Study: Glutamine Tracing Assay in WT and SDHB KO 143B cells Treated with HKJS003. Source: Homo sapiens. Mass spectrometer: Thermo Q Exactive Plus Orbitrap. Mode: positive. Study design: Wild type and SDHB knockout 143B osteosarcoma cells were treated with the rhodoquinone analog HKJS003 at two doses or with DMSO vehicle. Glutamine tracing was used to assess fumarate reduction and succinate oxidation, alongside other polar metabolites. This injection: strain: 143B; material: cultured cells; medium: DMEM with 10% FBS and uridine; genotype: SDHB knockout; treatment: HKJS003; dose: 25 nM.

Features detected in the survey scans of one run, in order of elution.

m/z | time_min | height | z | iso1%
337.144 | 4.76 | 5.3e4 | - | -
86.072 | 4.76 | 4.6e4 | - | -
152.017 | 4.76 | 4.1e4 | - | -
171.076 | 4.78 | 4.4e5 | 1 | 11
237.087 | 4.78 | 3.2e5 | - | -
275.075 | 4.78 | 1.6e5 | - | -
154.087 | 4.78 | 7.8e4 | - | -
172.097 | 4.78 | 7.3e4 | - | -
157.097 | 4.78 | 6.8e4 | - | -
476.307 | 4.78 | 4.5e4 | - | -
120.075 | 4.81 | 3.5e5 | - | -
325.154 | 4.81 | 2.1e5 | - | -
114.072 | 4.81 | 1.9e5 | - | -
221.149 | 4.81 | 1.6e5 | - | -
226.082 | 4.81 | 9.9e4 | - | -
114.061 | 4.81 | 9.6e4 | - | -
155.093 | 4.81 | 9.6e4 | - | -
146.118 | 4.81 | 7.8e4 | - | -
114.106 | 4.81 | 5.4e4 | - | -
178.053 | 4.81 | 5.3e4 | - | -
169.134 | 4.81 | 4.3e4 | - | -
215.139 | 4.83 | 3.2e5 | - | -
146.081 | 4.83 | 2.4e5 | - | -
166.063 | 4.83 | 2.2e5 | - | -
120.074 | 4.83 | 1.9e5 | - | -
120.065 | 4.83 | 1.5e5 | - | -
375.098 | 4.83 | 1.1e5 | - | -
114.078 | 4.83 | 9.6e4 | - | -
251.054 | 4.83 | 8.2e4 | - | -
77.039 | 4.83 | 7.0e4 | - | -
114.054 | 4.83 | 6.7e4 | - | -
92.058 | 4.83 | 5.7e4 | - | -
122.084 | 4.83 | 4.8e4 | - | -
760.585 | 4.86 | 4.0e5 | - | -
166.077 | 4.86 | 3.8e5 | - | -
178.087 | 4.86 | 2.7e5 | - | -
218.093 | 4.86 | 2.3e5 | - | -
318.300 | 4.86 | 1.3e5 | - | -
357.147 | 4.86 | 9.6e4 | - | -
208.116 | 4.86 | 9.3e4 | - | -
252.048 | 4.86 | 6.0e4 | - | -
209.069 | 4.86 | 5.1e4 | - | -
276.126 | 4.88 | 2.6e5 | - | -
746.605 | 4.88 | 2.1e5 | 1 | 43
119.073 | 4.88 | 1.9e5 | - | -
161.107 | 4.88 | 1.8e5 | - | -
102.047 | 4.88 | 1.7e5 | - | -
196.111 | 4.88 | 1.6e5 | - | -
93.070 | 4.88 | 1.2e5 | - | -
449.010 | 4.88 | 1.1e5 | - | -
172.076 | 4.88 | 1.1e5 | - | -
126.092 | 4.88 | 1.0e5 | - | -
269.211 | 4.88 | 9.8e4 | - | -
217.118 | 4.88 | 8.3e4 | - | -
409.067 | 4.88 | 8.1e4 | - | -
193.134 | 4.88 | 7.6e4 | - | -
345.087 | 4.88 | 6.8e4 | - | -
351.132 | 4.88 | 6.7e4 | - | -
264.030 | 4.88 | 5.5e4 | - | -
439.382 | 4.88 | 5.2e4 | - | -
100.112 | 4.90 | 5.0e5 | - | -
146.165 | 4.90 | 4.9e5 | - | -
141.066 | 4.90 | 4.1e5 | - | -
72.081 | 4.90 | 3.9e5 | - | -
89.055 | 4.90 | 3.0e5 | - | -
148.076 | 4.90 | 2.8e5 | - | -
194.085 | 4.90 | 2.1e5 | - | -
105.070 | 4.90 | 2.0e5 | - | -
146.980 | 4.90 | 2.0e5 | - | -
267.059 | 4.90 | 1.8e5 | - | -
132.053 | 4.90 | 1.6e5 | - | -
73.077 | 4.90 | 1.3e5 | - | -
328.139 | 4.90 | 1.3e5 | - | -
155.129 | 4.90 | 1.3e5 | - | -
77.039 | 4.90 | 1.2e5 | - | -
160.043 | 4.90 | 9.7e4 | - | -
132.081 | 4.90 | 9.1e4 | - | -
304.059 | 4.90 | 8.7e4 | - | -
300.202 | 4.90 | 8.1e4 | - | -
703.574 | 4.90 | 8.0e4 | - | -
213.094 | 4.90 | 7.9e4 | - | -
87.092 | 4.90 | 7.2e4 | - | -
143.082 | 4.90 | 7.0e4 | - | -
178.127 | 4.90 | 5.7e4 | - | -
97.108 | 4.90 | 4.8e4 | - | -
244.064 | 4.93 | 2.0e5 | - | -
761.588 | 4.93 | 2.0e5 | - | -
190.107 | 4.93 | 1.7e5 | - | -
387.085 | 4.93 | 1.2e5 | - | -
298.115 | 4.93 | 1.1e5 | - | -
404.218 | 4.93 | 1.0e5 | - | -
518.213 | 4.93 | 9.3e4 | - | -
187.108 | 4.93 | 9.0e4 | - | -
175.108 | 4.93 | 8.7e4 | - | -
189.123 | 4.93 | 7.7e4 | - | -
475.321 | 4.93 | 7.3e4 | - | -
113.035 | 4.93 | 7.1e4 | - | -
79.054 | 4.93 | 5.7e4 | - | -
158.118 | 4.95 | 5.2e5 | 1 | 10
166.101 | 4.95 | 2.3e5 | - | -
454.120 | 4.95 | 1.9e5 | - | -
166.155 | 4.95 | 1.7e5 | - | -
350.121 | 4.95 | 1.5e5 | - | -
193.095 | 4.95 | 1.3e5 | - | -
732.553 | 4.95 | 9.9e4 | - | -
316.284 | 4.95 | 8.6e4 | - | -
758.569 | 4.95 | 6.0e4 | - | -
106.065 | 4.95 | 4.6e4 | - | -
166.080 | 4.98 | 3.8e5 | - | -
120.089 | 4.98 | 2.0e5 | - | -
195.088 | 4.98 | 1.1e5 | - | -
214.064 | 4.98 | 9.8e4 | - | -
227.139 | 4.98 | 8.5e4 | - | -
213.160 | 4.98 | 7.5e4 | - | -
168.066 | 4.98 | 6.7e4 | - | -
244.098 | 4.98 | 6.1e4 | - | -
285.128 | 4.98 | 3.1e4 | - | -
276.144 | 5.00 | 1.2e5 | - | -
476.102 | 5.00 | 4.6e4 | - | -
294.155 | 5.02 | 3.1e5 | - | -
229.155 | 5.02 | 2.4e5 | 1 | 16
397.111 | 5.02 | 1.5e5 | - | -
255.145 | 5.02 | 1.5e5 | - | -
226.024 | 5.02 | 1.4e5 | - | -
421.138 | 5.02 | 6.2e4 | - | -
522.597 | 5.02 | 4.7e4 | - | -
170.129 | 5.02 | 3.6e4 | - | -
151.085 | 5.02 | 3.5e4 | - | -
97.040 | 5.02 | 2.7e4 | - | -
316.137 | 5.05 | 1.3e5 | - | -
85.077 | 5.05 | 5.4e4 | - | -
137.065 | 5.05 | 3.7e4 | - | -
190.032 | 5.05 | 3.6e4 | - | -
227.164 | 5.05 | 2.6e4 | - | -
168.113 | 5.05 | 2.6e4 | - | -
129.102 | 5.07 | 4.7e5 | - | -
113.048 | 5.07 | 3.1e5 | - | -
105.045 | 5.07 | 1.0e5 | - | -
134.081 | 5.07 | 3.1e4 | - | -
196.133 | 5.07 | 2.7e4 | - | -
95.061 | 5.10 | 3.8e5 | - | -
189.073 | 5.10 | 1.3e5 | - | -
183.088 | 5.10 | 7.3e4 | - | -
208.064 | 5.10 | 6.7e4 | - | -
286.238 | 5.10 | 5.3e4 | - | -
405.200 | 5.10 | 5.0e4 | - | -
289.041 | 5.10 | 4.1e4 | - | -
468.390 | 5.10 | 3.4e4 | - | -
395.356 | 5.10 | 3.2e4 | - | -
289.274 | 5.10 | 3.1e4 | - | -
159.100 | 5.10 | 3.0e4 | - | -
140.095 | 5.10 | 2.7e4 | - | -
215.077 | 5.10 | 2.7e4 | - | -
186.222 | 5.10 | 2.7e4 | - | -
100.040 | 5.10 | 2.6e4 | - | -
72.081 | 5.12 | 3.9e5 | - | -
141.114 | 5.12 | 1.8e5 | - | -
117.139 | 5.12 | 1.3e5 | - | -
122.071 | 5.12 | 1.0e5 | - | -
250.043 | 5.12 | 1.0e5 | - | -
284.197 | 5.14 | 6.9e4 | - | -
215.158 | 5.14 | 3.5e4 | - | -
198.017 | 5.14 | 3.5e4 | - | -
83.086 | 5.14 | 3.1e4 | - | -
186.004 | 5.14 | 3.0e4 | - | -
200.176 | 5.17 | 3.3e5 | 1 | 15
128.954 | 5.17 | 3.3e5 | - | -
144.928 | 5.17 | 1.1e5 | - | -
120.102 | 5.17 | 5.4e4 | - | -
74.099 | 5.17 | 3.8e4 | - | -
263.110 | 5.17 | 3.7e4 | - | -
212.033 | 5.17 | 2.5e4 | - | -
141.051 | 5.17 | 2.5e4 | - | -
250.080 | 5.19 | 2.2e5 | - | -
140.037 | 5.19 | 1.1e5 | - | -
251.077 | 5.19 | 9.2e4 | - | -
456.185 | 5.19 | 6.8e4 | - | -
266.054 | 5.19 | 5.7e4 | - | -
143.118 | 5.19 | 5.1e4 | - | -
118.082 | 5.19 | 5.0e4 | - | -
206.040 | 5.19 | 4.0e4 | - | -
191.129 | 5.19 | 3.4e4 | - | -
104.037 | 5.19 | 2.8e4 | - | -
223.169 | 5.19 | 2.5e4 | - | -
131.165 | 5.19 | 2.5e4 | - | -
118.094 | 5.19 | 2.3e4 | - | -
139.040 | 5.22 | 1.4e5 | - | -
105.045 | 5.22 | 8.7e4 | - | -
455.189 | 5.22 | 7.1e4 | - | -
164.038 | 5.22 | 3.4e4 | - | -
124.059 | 5.22 | 2.9e4 | - | -
89.073 | 5.22 | 2.8e4 | - | -
136.087 | 5.24 | 6.0e4 | - | -
118.091 | 5.24 | 5.6e4 | - | -
159.028 | 5.24 | 5.1e4 | - | -
119.072 | 5.24 | 4.2e4 | - | -
536.374 | 5.24 | 3.8e4 | - | -
100.051 | 5.24 | 3.8e4 | - | -
150.091 | 5.24 | 3.1e4 | - | -
246.152 | 5.24 | 2.7e4 | - | -
